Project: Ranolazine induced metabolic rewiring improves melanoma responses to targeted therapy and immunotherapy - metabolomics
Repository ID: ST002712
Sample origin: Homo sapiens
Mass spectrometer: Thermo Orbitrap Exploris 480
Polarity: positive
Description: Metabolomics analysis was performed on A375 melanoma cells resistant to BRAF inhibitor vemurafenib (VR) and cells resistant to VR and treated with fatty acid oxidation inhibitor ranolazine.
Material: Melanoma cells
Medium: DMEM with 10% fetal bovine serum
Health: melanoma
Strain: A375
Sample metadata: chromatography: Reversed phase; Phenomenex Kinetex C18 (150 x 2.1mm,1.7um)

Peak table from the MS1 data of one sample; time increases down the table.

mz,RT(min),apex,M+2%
84.621,2.88,1.2e5,-
736.576,2.88,1.1e5,-
87.401,2.88,1.0e5,-
778.575,2.88,9.7e4,-
678.507,2.88,9.4e4,-
722.512,2.88,9.1e4,-
783.069,2.88,9.0e4,-
746.567,2.88,8.7e4,-
719.578,2.88,8.7e4,-
805.556,2.88,7.9e4,-
836.617,2.88,7.9e4,-
348.311,2.88,7.0e4,-
770.606,2.88,5.5e4,-
480.309,2.88,5.3e4,-
87.512,2.88,5.1e4,-
702.544,2.88,4.9e4,-
688.521,2.88,4.9e4,-
81.619,2.88,4.7e4,-
720.544,2.88,4.3e4,-
769.591,2.88,4.2e4,-
770.061,2.88,4.2e4,-
829.555,2.90,6.1e4,-
738.033,2.90,6.1e4,-
254.645,2.90,2.6e5,-
234.634,2.90,2.1e5,-
140.068,2.90,1.7e5,-
833.588,2.90,1.1e5,-
778.537,2.90,1.1e5,-
355.282,2.90,8.9e4,-
131.082,2.90,6.4e4,-
779.578,2.90,5.4e4,-
213.619,2.90,5.1e4,-
482.405,2.91,4.2e4,-
438.379,2.92,7.4e4,-
423.308,2.92,5.7e4,-
381.131,2.92,1.1e5,-
399.308,2.92,1.1e5,-
816.588,2.92,4.5e4,-
284.331,2.93,2.0e5,-
394.353,2.93,8.1e4,-
